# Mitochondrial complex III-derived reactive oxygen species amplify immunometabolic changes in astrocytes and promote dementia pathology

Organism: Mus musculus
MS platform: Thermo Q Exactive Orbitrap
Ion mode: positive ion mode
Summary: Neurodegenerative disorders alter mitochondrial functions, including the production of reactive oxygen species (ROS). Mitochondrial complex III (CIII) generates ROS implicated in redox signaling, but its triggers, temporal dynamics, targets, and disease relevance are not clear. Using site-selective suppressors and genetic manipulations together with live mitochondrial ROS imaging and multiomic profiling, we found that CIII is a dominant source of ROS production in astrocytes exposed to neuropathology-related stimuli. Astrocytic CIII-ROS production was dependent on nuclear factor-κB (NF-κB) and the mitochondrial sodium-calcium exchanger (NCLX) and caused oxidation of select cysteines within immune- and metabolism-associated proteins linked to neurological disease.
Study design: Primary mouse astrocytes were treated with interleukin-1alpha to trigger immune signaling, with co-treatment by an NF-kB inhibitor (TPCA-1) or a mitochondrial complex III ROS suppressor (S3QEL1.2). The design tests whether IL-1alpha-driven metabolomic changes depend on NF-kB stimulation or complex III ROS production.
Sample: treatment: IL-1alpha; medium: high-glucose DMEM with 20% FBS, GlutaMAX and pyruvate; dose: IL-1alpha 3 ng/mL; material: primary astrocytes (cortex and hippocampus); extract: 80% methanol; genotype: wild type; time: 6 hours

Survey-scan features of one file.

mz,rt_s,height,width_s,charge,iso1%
119.083,497,2.0e5,15,-,-
320.142,497,1.8e5,11,1,23
260.097,497,1.6e5,16,1,21
234.077,497,1.2e5,15,-,-
339.137,497,1.2e5,11,-,-
421.127,497,1.1e5,12,-,-
399.145,497,9.5e4,12,-,-
401.125,497,5.3e4,9,-,-
396.182,497,4.7e4,6,-,-
377.092,497,4.5e4,12,-,-
366.067,497,3.9e4,24,-,-
396.683,497,3.8e4,6,-,-
202.074,497,3.3e4,14,-,-
398.161,497,3.1e4,10,-,-
200.076,498,2.2e5,15,-,-
156.102,498,2.1e5,12,-,-
396.194,498,1.3e5,10,-,-
116.066,498,1.1e5,6,-,-
279.058,498,1.1e5,17,-,-
162.050,498,1.0e5,14,-,-
375.145,498,9.8e4,12,-,-
323.093,498,7.4e4,16,-,-
456.203,498,6.9e4,10,-,-
474.214,498,6.5e4,9,1,48
282.079,498,6.3e4,16,-,-
478.185,498,6.3e4,9,-,-
397.182,498,4.7e4,5,-,-
136.043,498,4.6e4,11,-,-
347.672,498,4.3e4,6,-,-
355.110,498,4.2e4,10,-,-
172.096,498,3.7e4,62,-,-
479.187,498,3.4e4,7,-,-
298.160,499,2.8e5,11,1,20
167.055,499,2.5e5,156,-,-
322.109,499,2.2e5,19,1,29
372.197,499,1.8e5,9,1,27
366.099,499,1.4e5,19,1,33
361.119,499,1.2e5,14,-,-
296.145,499,1.1e5,11,-,-
96.081,499,7.0e4,14,-,-
250.050,499,5.3e4,15,-,-
309.145,499,5.1e4,7,-,-
125.027,499,4.7e4,133,-,-
125.090,499,4.4e4,86,-,-
224.056,499,4.1e4,16,-,-
538.193,499,3.9e4,9,-,-
171.089,499,3.7e4,10,-,-
345.062,499,3.4e4,16,-,-
733.555,499,3.1e4,53,-,-
377.143,499,3.1e4,7,-,-
315.139,500,1.7e5,11,1,19
164.092,500,1.4e5,15,-,-
364.119,500,8.6e4,16,-,-
368.078,500,8.6e4,20,-,-
341.104,500,7.9e4,17,-,-
385.093,500,6.4e4,15,-,-
423.107,500,6.3e4,14,-,-
165.061,500,4.9e4,9,-,-
116.064,500,4.8e4,17,-,-
422.129,500,4.2e4,9,-,-
281.100,500,3.8e4,17,-,-
476.170,500,3.2e4,6,-,-
423.093,500,3.1e4,15,-,-
70.065,501,2.1e5,14,-,-
198.087,501,1.6e5,15,-,-
241.154,501,1.2e5,20,-,-
394.179,501,1.1e5,10,-,-
118.093,501,9.1e4,11,-,-
465.105,501,8.4e4,24,-,-
160.097,501,8.2e4,16,-,-
337.121,501,6.8e4,14,-,-
119.092,501,6.7e4,16,-,-
218.087,501,6.2e4,16,-,-
370.181,501,5.1e4,11,-,-
180.109,501,4.6e4,22,-,-
322.059,501,4.2e4,20,-,-
157.097,503,1.5e5,14,-,-
364.069,503,1.4e5,25,1,38
219.097,503,1.1e5,15,-,-
118.094,503,6.0e4,15,-,-
466.106,503,5.6e4,22,-,-
118.097,503,4.2e4,6,-,-
318.127,503,4.0e4,10,-,-
198.061,504,1.4e5,14,-,-
220.043,504,7.3e4,12,-,-
192.074,504,6.3e4,15,-,-
160.034,504,4.0e4,9,-,-
144.032,504,3.9e4,61,-,-
263.067,504,3.6e4,7,-,-
419.112,504,3.5e4,5,-,-
225.083,504,3.1e4,93,-,-
397.130,504,3.1e4,7,-,-
261.069,505,1.7e5,12,-,-
118.082,505,1.5e5,9,-,-
126.021,505,1.4e5,171,-,-
116.076,505,1.3e5,10,-,-
116.077,505,6.4e4,10,-,-
252.082,505,6.4e4,20,-,-
258.082,505,5.7e4,11,-,-
302.045,505,4.2e4,11,-,-
216.071,505,3.8e4,15,-,-
203.139,506,3.1e5,14,1,10
142.035,506,1.8e5,161,-,-
286.033,506,6.1e4,26,-,-
362.054,506,5.5e4,12,-,-
141.051,506,5.0e4,144,-,-
184.065,506,4.6e4,90,-,-
242.061,506,4.0e4,14,-,-
320.094,506,3.3e4,11,-,-
308.108,506,3.2e4,9,-,-
224.087,508,3.0e5,220,-,-
158.092,508,1.1e5,15,-,-
82.997,508,7.4e4,93,-,-
328.159,508,6.9e4,10,-,-
329.118,508,4.2e4,11,-,-
332.106,508,3.7e4,9,-,-
166.063,508,3.2e4,14,-,-
156.138,509,3.2e4,24,-,-
145.097,509,3.2e4,25,-,-
253.066,510,2.6e5,15,1,13
118.082,510,7.8e4,5,-,-
204.086,510,6.1e4,18,-,-
311.038,510,5.3e4,35,-,-
226.085,510,4.9e4,122,-,-
185.092,510,3.6e4,91,-,-
221.113,510,3.1e4,13,-,-
235.066,511,2.4e5,15,1,13
141.066,511,2.3e5,19,-,-
294.093,511,2.0e5,15,1,17
165.044,511,1.6e5,45,-,-
165.058,511,1.4e5,125,-,-
168.025,511,8.2e4,21,-,-
275.048,511,8.2e4,14,-,-
257.048,511,7.7e4,15,-,-
107.967,511,4.0e4,27,-,-
228.072,511,3.3e4,82,-,-
209.051,513,2.8e5,21,1,12
309.041,513,1.8e5,73,-,-
294.042,513,6.9e4,13,-,-
282.015,513,4.4e4,19,-,-
222.000,513,4.1e4,30,-,-
536.164,513,3.8e4,104,-,-
417.059,513,3.8e4,14,-,-
165.066,513,3.5e4,9,-,-
203.183,513,3.3e4,25,-,-
393.010,513,3.1e4,19,-,-
165.056,514,1.4e5,17,-,-
166.048,514,1.1e5,118,-,-
201.072,514,4.5e4,85,-,-
311.020,515,2.0e5,27,1,26
268.032,515,4.9e4,29,-,-
280.138,515,4.2e4,32,-,-
271.077,515,3.2e4,19,-,-
348.038,516,2.2e5,24,-,-
224.041,516,1.9e5,27,-,-
207.027,516,1.1e5,32,-,-
312.999,516,9.0e4,24,-,-
206.087,516,5.8e4,21,-,-
316.025,516,4.0e4,18,-,-
225.088,516,4.0e4,27,-,-
352.015,516,4.0e4,23,-,-
323.041,516,3.9e4,16,-,-
312.110,516,3.5e4,18,-,-
200.042,516,3.5e4,19,-,-
306.028,518,2.3e5,24,1,27
225.020,518,1.7e5,31,-,-
267.030,518,1.4e5,27,-,-
208.024,518,1.3e5,59,-,-
199.041,518,1.2e5,26,-,-
104.112,518,7.0e4,13,-,-
350.035,518,6.5e4,19,-,-
324.026,518,6.1e4,26,-,-
281.031,518,5.4e4,24,-,-
269.028,518,4.9e4,30,-,-
165.061,518,4.7e4,8,-,-
201.039,518,3.5e4,27,-,-
225.038,519,2.0e5,30,1,14
432.008,519,1.1e5,19,-,-
269.010,519,7.0e4,25,-,-
288.029,519,6.1e4,25,-,-
433.009,519,5.9e4,18,-,-
347.005,519,4.5e4,15,-,-
451.002,519,3.6e4,15,-,-
317.084,519,3.2e4,15,-,-
263.027,520,1.4e5,30,-,-
389.015,520,8.8e4,19,1,38
349.039,520,6.8e4,23,-,-
434.005,520,5.6e4,23,-,-
183.028,520,5.4e4,21,-,-
327.007,520,3.4e4,64,-,-
449.023,520,3.2e4,19,-,-
350.017,521,1.2e5,24,-,-
181.031,521,1.0e5,21,-,-
329.006,521,9.2e4,20,-,-
203.006,521,6.8e4,31,-,-
264.017,521,6.5e4,21,-,-
308.007,521,6.5e4,19,-,-
182.032,521,6.2e4,87,-,-
351.019,521,5.5e4,20,-,-
226.021,521,5.4e4,25,-,-
